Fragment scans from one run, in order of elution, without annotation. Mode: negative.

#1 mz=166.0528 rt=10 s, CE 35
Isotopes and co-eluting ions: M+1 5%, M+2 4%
peak_mz 68.994, h 5.2
peak_mz 79.956, h 36.3
peak_mz 80.964, h 3.0
peak_mz 122.966, h 1.1
peak_mz 140.976, h 1.0
peak_mz 166.053, h 100.0

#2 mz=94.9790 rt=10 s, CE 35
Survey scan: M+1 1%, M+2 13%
peak_mz 76.968, h 100.0
peak_mz 94.979, h 84.0

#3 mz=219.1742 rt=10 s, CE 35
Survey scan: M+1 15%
peak_mz 219.085, h 1.2
peak_mz 219.117, h 0.6
peak_mz 219.174, h 100.0
peak_mz 219.210, h 1.3
peak_mz 219.252, h 1.0

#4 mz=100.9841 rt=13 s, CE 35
peak_mz 56.994, h 100.0
peak_mz 57.024, h 1.2
peak_mz 60.992, h 55.8
peak_mz 61.987, h 1.5
peak_mz 99.041, h 4.9

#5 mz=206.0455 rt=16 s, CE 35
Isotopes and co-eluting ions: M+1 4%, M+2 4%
peak_mz 56.994, h 1.5
peak_mz 79.956, h 6.7
peak_mz 166.053, h 100.0
peak_mz 166.106, h 1.5
peak_mz 167.056, h 1.4

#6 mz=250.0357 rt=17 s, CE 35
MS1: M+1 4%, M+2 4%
peak_mz 79.956, h 3.7
peak_mz 165.992, h 1.8
peak_mz 166.024, h 1.5
peak_mz 166.053, h 100.0
peak_mz 166.107, h 1.7
peak_mz 206.047, h 1.1
peak_mz 211.225, h 1.1
peak_mz 221.797, h 1.0
peak_mz 242.300, h 1.2

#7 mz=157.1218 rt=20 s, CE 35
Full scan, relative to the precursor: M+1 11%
peak_mz 59.997, h 3.6
peak_mz 90.970, h 20.8
peak_mz 113.059, h 15.1
peak_mz 157.122, h 100.0

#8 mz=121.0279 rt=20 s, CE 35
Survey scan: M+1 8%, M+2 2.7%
peak_mz 53.902, h 10.5
peak_mz 79.956, h 28.0
peak_mz 93.033, h 10.1
peak_mz 94.991, h 18.6
peak_mz 121.028, h 100.0

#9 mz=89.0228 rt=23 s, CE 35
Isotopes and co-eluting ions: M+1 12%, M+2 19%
peak_mz 67.316, h 3.9
peak_mz 73.010, h 6.4
peak_mz 89.023, h 100.0

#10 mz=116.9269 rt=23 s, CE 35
peak_mz 60.992, h 70.9
peak_mz 72.968, h 22.5
peak_mz 73.028, h 43.9
peak_mz 99.924, h 14.7
peak_mz 116.927, h 100.0

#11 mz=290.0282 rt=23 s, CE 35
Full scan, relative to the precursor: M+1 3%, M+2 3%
peak_mz 60.539, h 9.7
peak_mz 67.299, h 6.4
peak_mz 79.956, h 8.0
peak_mz 83.602, h 7.2
peak_mz 91.243, h 15.8
peak_mz 108.260, h 7.9
peak_mz 166.053, h 100.0
peak_mz 288.156, h 9.3

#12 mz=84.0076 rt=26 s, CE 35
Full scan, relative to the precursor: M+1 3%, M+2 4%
peak_mz 50.902, h 73.7
peak_mz 57.061, h 73.3
peak_mz 62.014, h 77.3
peak_mz 63.077, h 87.5
peak_mz 68.085, h 100.0
peak_mz 70.031, h 92.7
peak_mz 74.943, h 83.1
peak_mz 75.015, h 82.6
peak_mz 78.045, h 80.1
peak_mz 78.873, h 74.5
peak_mz 79.991, h 88.2
peak_mz 80.967, h 86.7
peak_mz 81.063, h 83.7
peak_mz 81.896, h 79.0

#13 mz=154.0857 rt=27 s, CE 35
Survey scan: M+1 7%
peak_mz 52.531, h 11.5
peak_mz 54.361, h 10.4
peak_mz 59.739, h 9.8
peak_mz 61.340, h 10.9
peak_mz 65.525, h 10.2
peak_mz 83.284, h 11.3
peak_mz 106.410, h 13.7
peak_mz 106.800, h 11.6
peak_mz 107.446, h 15.0
peak_mz 127.025, h 40.0
peak_mz 151.198, h 13.3
peak_mz 154.086, h 100.0

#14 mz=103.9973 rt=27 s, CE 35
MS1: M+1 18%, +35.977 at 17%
peak_mz 55.151, h 4.9
peak_mz 60.008, h 100.0
peak_mz 64.868, h 5.3
peak_mz 66.618, h 5.4
peak_mz 84.830, h 6.5

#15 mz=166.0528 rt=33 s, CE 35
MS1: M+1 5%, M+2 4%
peak_mz 68.994, h 4.1
peak_mz 79.934, h 0.5
peak_mz 79.956, h 33.1
peak_mz 80.964, h 2.9
peak_mz 122.966, h 1.3
peak_mz 140.977, h 0.5
peak_mz 166.053, h 100.0

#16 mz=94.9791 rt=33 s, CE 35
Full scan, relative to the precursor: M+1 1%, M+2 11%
peak_mz 76.968, h 100.0
peak_mz 94.979, h 79.0

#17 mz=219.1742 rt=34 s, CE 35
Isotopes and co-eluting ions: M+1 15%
peak_mz 219.095, h 0.9
peak_mz 219.115, h 0.9
peak_mz 219.139, h 1.4
peak_mz 219.174, h 100.0
peak_mz 219.220, h 1.1
peak_mz 219.244, h 0.5
peak_mz 219.265, h 1.0

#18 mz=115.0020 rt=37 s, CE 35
peak_mz 59.012, h 3.8
peak_mz 68.994, h 9.6
peak_mz 71.012, h 100.0
peak_mz 71.049, h 7.3
peak_mz 72.044, h 5.1
peak_mz 72.923, h 3.4
peak_mz 95.903, h 4.3
peak_mz 115.002, h 9.8

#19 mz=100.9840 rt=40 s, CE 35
peak_mz 56.994, h 100.0
peak_mz 57.033, h 1.8
peak_mz 60.992, h 54.2
peak_mz 61.987, h 3.3
peak_mz 67.881, h 1.2
peak_mz 73.040, h 1.4
peak_mz 99.041, h 6.7

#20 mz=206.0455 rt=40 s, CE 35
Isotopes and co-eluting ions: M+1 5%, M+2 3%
peak_mz 79.956, h 8.7
peak_mz 113.921, h 1.0
peak_mz 166.024, h 1.3
peak_mz 166.053, h 100.0

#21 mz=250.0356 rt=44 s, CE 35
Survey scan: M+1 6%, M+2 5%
peak_mz 79.956, h 3.5
peak_mz 98.134, h 1.0
peak_mz 166.053, h 100.0
peak_mz 166.109, h 1.1
peak_mz 206.047, h 1.3

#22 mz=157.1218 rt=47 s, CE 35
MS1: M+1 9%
peak_mz 78.106, h 3.6
peak_mz 90.970, h 18.1
peak_mz 113.059, h 12.1
peak_mz 157.122, h 100.0

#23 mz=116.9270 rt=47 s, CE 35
peak_mz 60.992, h 100.0
peak_mz 72.968, h 38.7
peak_mz 73.028, h 62.8
peak_mz 74.992, h 5.7
peak_mz 99.008, h 7.3
peak_mz 99.924, h 15.5
peak_mz 116.927, h 86.6

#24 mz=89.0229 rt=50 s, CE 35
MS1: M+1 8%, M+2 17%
peak_mz 59.012, h 5.6
peak_mz 73.010, h 6.2
peak_mz 89.023, h 100.0

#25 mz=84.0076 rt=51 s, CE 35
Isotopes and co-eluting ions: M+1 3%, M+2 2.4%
peak_mz 51.862, h 78.4
peak_mz 53.517, h 90.3
peak_mz 55.859, h 89.0
peak_mz 56.391, h 84.6
peak_mz 72.510, h 100.0

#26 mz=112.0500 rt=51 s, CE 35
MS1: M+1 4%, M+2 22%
peak_mz 50.103, h 4.7
peak_mz 56.669, h 4.8
peak_mz 61.833, h 4.9
peak_mz 62.864, h 4.3
peak_mz 68.994, h 47.1
peak_mz 69.118, h 4.8
peak_mz 112.050, h 100.0

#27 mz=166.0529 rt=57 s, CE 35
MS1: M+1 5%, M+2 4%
peak_mz 60.992, h 0.5
peak_mz 68.994, h 5.1
peak_mz 79.936, h 0.7
peak_mz 79.956, h 36.3
peak_mz 80.964, h 2.8
peak_mz 122.966, h 1.2
peak_mz 140.976, h 0.6
peak_mz 166.053, h 100.0

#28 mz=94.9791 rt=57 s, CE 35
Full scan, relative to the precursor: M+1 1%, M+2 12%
peak_mz 76.968, h 100.0
peak_mz 94.979, h 81.2

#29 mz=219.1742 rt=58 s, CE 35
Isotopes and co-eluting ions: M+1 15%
peak_mz 219.080, h 1.0
peak_mz 219.118, h 0.6
peak_mz 219.140, h 1.2
peak_mz 219.174, h 100.0
peak_mz 219.219, h 1.4
peak_mz 219.258, h 1.3

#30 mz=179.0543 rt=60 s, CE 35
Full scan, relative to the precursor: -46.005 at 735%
peak_mz 90.922, h 68.1
peak_mz 108.933, h 88.7
peak_mz 137.160, h 93.4
peak_mz 153.927, h 81.5
peak_mz 169.807, h 80.9
peak_mz 179.055, h 100.0

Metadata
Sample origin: Mus musculus
Acquired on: Thermo Q Exactive Orbitrap
Preparation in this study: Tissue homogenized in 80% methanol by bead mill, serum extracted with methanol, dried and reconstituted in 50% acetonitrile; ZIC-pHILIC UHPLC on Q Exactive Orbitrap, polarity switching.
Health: normal pregnancy (euglycemic)
Material: fetal brain
Time: embryonic day 15
Treatment: 13C-glucose infusion of dam for 3 hours
Genotype: wild type dam
Data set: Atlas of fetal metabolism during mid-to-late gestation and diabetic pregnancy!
